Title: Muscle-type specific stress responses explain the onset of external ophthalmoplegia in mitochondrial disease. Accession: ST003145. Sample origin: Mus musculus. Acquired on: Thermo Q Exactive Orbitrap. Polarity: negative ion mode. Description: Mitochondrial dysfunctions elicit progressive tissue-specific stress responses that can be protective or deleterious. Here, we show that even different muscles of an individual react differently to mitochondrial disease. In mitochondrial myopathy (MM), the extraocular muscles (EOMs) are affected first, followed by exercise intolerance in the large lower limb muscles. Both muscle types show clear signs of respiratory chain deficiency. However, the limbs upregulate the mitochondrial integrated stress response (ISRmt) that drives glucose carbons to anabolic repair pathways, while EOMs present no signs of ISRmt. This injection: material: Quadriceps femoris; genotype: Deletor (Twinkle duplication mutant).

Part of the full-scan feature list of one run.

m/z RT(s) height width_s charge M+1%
60.980 8 4.2e6 5 - -
60.981 9 8.1e6 7 - -
61.988 13 4.5e6 63 - -
121.041 14 2.4e5 8 - -
101.025 18 2.2e5 13 - -
103.015 19 2.6e5 14 - -
59.025 19 2.2e5 6 - -
146.966 20 4.0e5 11 - -
60.988 24 1.6e6 11 - -
169.098 36 2.5e5 20 - -
61.006 37 7.6e6 8 - -
135.066 37 2.9e5 10 - -
121.041 43 3.0e5 25 - -
60.999 45 1.2e6 11 - -
116.072 45 4.2e5 89 - -
60.022 47 4.0e5 12 - -
135.971 47 3.3e5 14 - -
75.009 49 2.9e5 17 - -
59.997 50 3.5e5 10 - -
60.981 51 4.2e6 7 - -
59.014 51 3.0e6 14 - -
60.988 55 1.6e6 12 - -
61.005 56 6.6e6 6 - -
143.108 56 5.1e5 14 - -
85.030 62 3.6e5 20 - -
59.014 63 3.2e6 21 - -
121.041 65 4.0e5 6 - -
75.009 66 3.3e5 25 - -
91.668 66 1.8e5 8 - -
59.025 67 2.4e5 21 - -
135.971 68 3.3e5 16 - -
116.929 72 3.2e5 14 - -
121.030 72 3.1e5 14 - -
61.006 74 3.6e6 6 - -
60.942 74 9.1e5 45 - -
143.108 74 3.5e5 29 - -
121.041 79 3.5e5 23 - -
60.998 83 2.1e6 11 - -
116.929 85 3.2e5 19 - -
101.061 86 3.7e5 86 - -
59.997 88 5.0e5 6 - -
91.668 89 2.1e5 11 - -
91.040 90 3.2e5 18 - -
60.010 92 5.5e5 7 - -
135.066 95 2.3e5 16 - -
61.005 97 1.7e6 6 - -
85.030 101 4.2e5 17 - -
101.061 107 4.5e5 9 - -
695.431 108 8.2e5 12 - -
339.200 109 1.3e6 13 - -
337.331 109 6.8e5 19 - -
402.269 109 5.6e5 18 - -
325.185 110 2.8e6 9 1 14
311.169 110 2.4e6 12 1 29
265.148 110 1.3e6 11 - -
255.215 110 1.1e6 8 - -
297.153 110 9.7e5 11 - -
303.233 110 8.9e5 15 - -
421.227 110 5.9e5 12 - -
418.318 110 5.8e5 12 - -
333.221 110 3.9e5 8 - -
281.249 111 2.8e6 18 1 25
311.259 111 6.5e5 17 - -
511.473 113 1.1e6 12 - -
327.291 113 6.3e5 11 - -
507.273 113 5.7e5 12 - -
143.108 113 5.1e5 12 - -
398.328 113 4.9e5 13 - -
59.014 114 3.1e6 26 - -
336.328 114 2.6e6 19 - -
311.223 114 2.3e6 13 - -
357.301 114 1.6e6 14 - -
253.218 114 1.1e6 13 - -
401.291 114 9.6e5 19 - -
341.270 114 9.0e5 9 - -
63.810 114 7.7e5 12 - -
233.430 114 3.8e5 8 - -
269.212 115 8.1e6 12 1 21
295.228 115 2.0e6 10 - -
275.202 115 1.1e6 12 - -
257.212 115 1.0e6 12 - -
239.129 115 9.4e5 9 - -
91.668 115 3.3e5 20 - -
255.244 116 2.1e6 14 - -
285.244 116 1.8e6 12 - -
315.254 116 1.8e6 13 - -
221.155 116 1.4e6 10 - -
213.186 116 1.1e6 12 - -
277.145 116 7.2e5 7 - -
329.270 116 6.9e5 16 - -
267.233 116 6.8e5 14 - -
130.087 116 6.5e5 26 - -
325.239 116 4.0e5 13 - -
178.041 116 4.0e5 13 - -
309.171 117 4.0e6 9 1 13
199.171 117 2.4e6 8 1 14
243.197 117 1.9e6 12 - -
279.233 117 1.6e6 12 - -
277.181 117 1.3e6 13 - -
285.207 117 1.2e6 9 - -
327.254 117 1.0e6 13 - -
435.251 117 9.4e5 15 - -
325.275 117 5.8e5 16 - -
236.106 118 2.0e6 10 - -
241.181 118 1.9e6 10 - -
255.197 118 1.1e6 9 - -
163.124 118 1.0e6 10 - -
313.239 120 2.9e6 15 1 27
283.192 120 1.3e6 10 - -
193.091 120 1.3e6 8 - -
220.147 120 9.0e5 10 - -
239.060 120 8.2e5 15 - -
215.165 120 7.2e5 17 - -
255.160 120 7.0e5 8 - -
229.181 120 5.9e5 10 - -
156.116 121 2.3e6 12 2 29
227.165 121 1.2e6 9 - -
213.150 122 1.2e6 10 - -
385.166 122 1.1e6 10 - -
194.989 122 5.8e5 8 - -
60.967 122 4.3e5 28 - -
235.171 122 3.7e5 10 - -
217.053 123 2.9e6 7 - -
59.014 123 2.9e6 10 - -
524.278 123 1.5e6 14 - -
619.291 123 1.5e6 15 1 31
209.095 123 1.4e6 7 - -
171.139 123 9.8e5 16 - -
187.134 123 7.3e5 10 - -
265.108 123 6.9e5 15 - -
177.121 123 6.5e5 9 - -
257.176 123 6.4e5 17 - -
61.006 124 6.1e6 7 - -
157.124 124 3.6e6 10 1 12
249.113 124 1.4e6 8 - -
329.234 124 8.9e5 15 - -
287.223 124 8.1e5 14 - -
257.139 124 5.5e5 10 - -
261.134 124 5.2e5 6 - -
135.971 124 4.7e5 41 - -
143.108 125 2.3e6 5 - -
149.610 125 5.5e5 10 - -
226.181 125 3.7e5 8 - -
201.113 127 1.9e6 9 1 20
199.134 127 1.2e6 12 - -
185.137 127 3.6e5 9 - -
149.108 128 3.6e6 8 - -
253.145 128 1.8e6 13 - -
159.103 128 1.4e6 14 - -
173.118 128 1.0e6 9 - -
299.223 128 9.5e5 14 - -
170.113 128 9.3e5 7 - -
171.121 128 5.7e5 16 - -
155.108 128 5.4e5 10 - -
225.114 128 4.2e5 9 - -
227.129 129 4.5e5 9 - -
166.994 129 3.8e5 12 - -
141.092 130 9.8e5 9 - -
177.092 130 6.6e5 15 - -
200.129 130 5.0e5 9 - -
223.134 131 1.3e6 13 - -
185.119 131 1.2e6 13 - -
165.041 131 9.3e5 13 - -
164.113 131 8.7e5 16 - -
91.041 131 3.8e5 15 - -
242.176 132 3.4e6 9 1 12
61.988 132 2.9e6 105 - -
142.602 132 7.4e5 7 - -
201.150 132 6.3e5 7 - -
179.072 132 2.9e5 6 - -
142.100 134 3.6e6 7 - -
187.098 134 8.5e5 9 - -
167.108 134 5.1e5 19 - -
163.105 134 4.9e5 8 - -
288.255 135 3.7e5 5 - -
116.072 135 3.2e5 5 - -
129.092 136 2.1e6 8 - -
514.285 136 1.7e6 13 1 31
317.161 136 5.4e5 10 - -
197.097 136 4.5e5 15 - -
87.009 136 3.3e5 35 - -
217.108 136 2.8e5 15 - -
165.056 137 1.3e6 13 - -
60.022 137 3.4e5 10 - -
171.103 138 2.8e6 19 1 21
135.092 138 1.2e6 5 - -
175.098 139 1.4e6 8 - -
145.087 139 1.1e6 8 - -
127.077 139 6.7e5 15 - -
260.223 139 6.2e5 9 - -
195.103 139 5.3e5 16 - -
213.114 139 4.1e5 17 - -
165.092 139 3.8e5 12 - -
187.134 141 7.2e5 9 - -
121.041 141 4.4e5 26 - -
163.061 141 4.1e5 34 - -
271.192 142 1.1e6 8 - -
137.061 142 4.5e5 9 - -
135.092 143 3.0e6 5 - -
188.039 143 7.4e5 5 - -
300.182 143 4.4e5 8 - -
173.082 143 4.2e5 9 - -
191.108 143 2.7e5 14 - -
115.077 144 3.7e6 5 - -
153.020 144 1.0e6 8 - -
145.124 144 3.4e5 5 - -
174.060 145 8.8e5 6 - -
232.192 145 8.1e5 7 - -
157.105 145 4.4e5 12 - -
129.056 146 5.5e6 6 - -
165.056 146 2.4e6 3 - -
149.061 146 2.4e6 5 - -
273.171 146 1.5e6 13 - -
150.098 146 1.1e6 6 - -
190.145 146 1.1e6 7 - -
199.098 146 3.9e5 5 - -
121.077 147 4.2e6 5 - -
128.084 147 3.9e6 5 - -
131.071 147 3.3e6 5 - -
135.045 147 3.0e6 6 - -
243.160 147 2.4e6 5 - -
101.061 147 2.1e6 6 - -
157.087 147 1.9e6 6 - -
229.145 147 1.3e6 5 - -
257.176 147 1.3e6 5 - -
143.071 147 1.2e6 5 - -
114.069 147 1.2e6 6 - -
202.109 147 1.1e6 5 - -
236.093 147 7.8e5 5 - -
143.090 147 7.3e5 5 - -
159.103 147 7.2e5 5 - -
277.122 147 7.1e5 5 - -
301.202 147 6.6e5 13 - -
185.082 147 6.3e5 6 - -
128.586 147 5.9e5 5 - -
186.114 147 5.7e5 5 - -
227.140 147 5.5e5 5 - -
190.055 149 3.5e6 6 - -
115.040 149 5.9e5 9 - -
399.100 149 5.4e5 5 - -
151.040 150 4.8e5 18 - -
103.077 153 2.7e6 5 - -
146.025 153 3.6e5 21 - -
103.041 154 3.9e5 16 - -
215.129 156 4.3e5 12 - -
172.992 157 8.7e5 16 - -
117.056 157 7.0e5 15 - -
91.041 157 3.6e5 26 - -
96.970 157 3.5e5 15 - -
149.001 158 1.7e6 6 - -
93.035 159 1.0e6 13 - -
138.020 159 7.4e5 11 - -
57.034 159 4.2e5 14 - -
91.669 159 2.2e5 15 - -
103.077 160 4.4e6 18 1 8
179.012 160 6.3e5 16 - -
60.022 160 5.1e5 7 - -
60.011 162 5.9e5 8 - -
59.025 162 2.8e5 14 - -
91.023 163 1.1e6 22 - -
62.013 163 5.4e5 43 - -
100.986 164 9.5e5 28 - -
135.066 164 2.4e5 8 - -
80.012 165 3.3e5 28 - -
85.030 166 4.4e5 42 - -
59.014 167 3.0e6 54 - -
87.046 169 6.1e5 19 - -
60.021 170 5.2e5 33 - -
218.104 174 2.6e6 11 - -
143.108 176 2.6e5 9 - -
96.970 176 2.5e5 12 - -
60.011 177 5.9e5 23 - -
61.006 178 6.6e6 11 - -
75.005 179 5.1e5 16 - -
89.061 182 4.6e5 20 - -
75.007 185 1.5e6 7 - -
100.986 185 8.7e5 25 - -
91.040 187 3.2e5 42 - -
163.061 187 2.1e5 7 - -
103.015 191 2.3e5 11 - -
188.987 193 2.1e6 18 - -
239.060 194 5.2e5 25 - -
89.061 196 4.0e5 28 - -
121.041 198 4.5e6 16 - -
59.014 198 2.4e6 6 - -
163.061 199 2.3e5 9 - -
143.108 200 3.5e5 64 - -
59.985 201 1.1e6 38 - -
75.012 201 8.4e5 9 - -
135.066 201 3.1e5 34 - -
61.006 203 6.4e6 7 - -
121.041 205 6.1e6 7 - -
89.023 206 2.2e5 6 - -
80.965 207 4.3e5 22 - -
85.030 211 1.9e5 7 - -
165.041 213 3.6e5 39 - -
135.971 217 1.0e6 12 - -
154.088 217 4.0e5 10 - -
237.125 218 1.5e6 7 - -
114.937 218 8.5e5 6 - -
164.113 218 3.8e5 6 - -
171.103 218 3.2e5 7 - -
117.056 219 7.3e6 5 - -
190.055 219 5.1e6 5 - -
126.936 219 4.3e6 3 - -
129.056 219 3.9e6 6 - -
178.051 219 2.9e6 5 - -
135.045 219 2.9e6 5 - -
59.014 219 2.8e6 22 - -
101.061 219 2.8e6 5 - -
128.933 219 2.7e6 3 - -
128.084 219 2.5e6 5 - -
134.047 219 1.9e6 5 - -
135.092 219 1.9e6 5 - -
93.035 219 1.8e6 3 - -
143.071 219 1.6e6 3 - -
227.140 219 1.2e6 6 - -
133.087 219 1.2e6 5 - -
115.040 219 1.1e6 5 - -
131.071 219 1.0e6 5 - -
176.039 219 1.0e6 5 - -
150.097 219 9.3e5 5 - -
143.090 219 8.3e5 6 - -
157.087 219 6.2e5 10 - -
61.006 220 7.8e6 12 - -
125.036 220 2.1e6 5 - -
243.160 220 1.9e6 6 - -
85.030 220 1.4e6 5 - -
122.038 220 1.1e6 5 - -
129.019 220 7.8e5 5 - -
187.109 220 6.0e5 6 - -
147.066 220 4.0e5 6 - -
87.009 221 3.8e5 25 - -
61.006 222 7.1e6 13 - -
67.030 222 3.2e6 6 - -
151.051 222 6.7e5 6 - -
217.120 222 4.6e5 9 - -
229.145 224 1.0e6 8 - -
114.069 225 7.5e5 8 - -
137.036 225 3.9e5 6 - -
59.014 226 2.5e6 13 - -
80.012 226 3.3e5 8 - -
192.034 227 3.2e5 13 - -
96.970 227 2.4e5 6 - -
91.041 228 3.8e5 35 - -
60.021 230 5.1e5 18 - -
197.059 233 5.4e5 11 - -
162.023 234 1.3e6 8 - -
62.013 234 4.9e5 53 - -
121.030 235 6.7e6 11 - -
121.041 235 3.8e6 24 - -
115.040 237 1.1e6 13 - -
60.980 238 3.4e6 6 - -
59.014 238 2.8e6 12 - -
103.041 239 1.6e6 13 - -
158.119 241 5.6e5 11 - -
163.061 244 2.6e5 28 - -
60.981 245 7.6e6 6 - -
204.067 245 5.0e5 11 - -
111.020 247 4.4e5 13 - -
357.089 247 4.2e5 47 - -
87.009 250 5.8e6 6 - -
121.030 250 4.9e6 45 - -
60.988 251 2.3e6 6 - -
399.100 251 4.1e5 18 - -
80.012 251 3.2e5 11 - -
178.041 253 3.7e5 11 - -
59.014 254 2.9e6 6 - -
212.003 255 1.7e6 13 - -
56.996 255 4.0e5 122 - -
309.113 258 3.4e5 16 - -
60.981 259 7.9e6 7 - -
281.099 259 3.7e5 14 - -
133.051 259 2.5e5 11 - -
240.086 260 3.1e5 16 - -
437.215 261 9.8e5 13 1 34
135.066 261 2.7e5 11 - -
115.077 261 1.8e5 7 - -
194.049 264 4.2e5 7 - -
127.040 264 3.6e5 16 - -
146.082 264 2.4e5 9 - -
61.006 265 6.2e6 7 - -
111.020 265 8.1e5 9 - -
73.030 266 2.8e6 16 - -
57.976 266 4.9e5 12 - -
59.014 272 2.9e6 16 - -
87.009 273 4.5e6 7 - -
130.051 274 6.9e5 12 - -
266.090 274 3.7e5 11 - -
134.047 275 1.9e6 15 - -
59.997 275 4.8e5 67 - -
147.066 275 2.8e5 11 - -
110.976 278 1.4e6 14 - -
91.041 278 4.0e5 46 - -
117.020 279 3.2e5 11 - -
59.014 281 2.9e6 9 - -
115.040 281 2.9e5 16 - -
62.013 282 4.0e5 34 - -
60.022 285 3.1e5 20 - -
60.007 286 3.4e5 14 - -
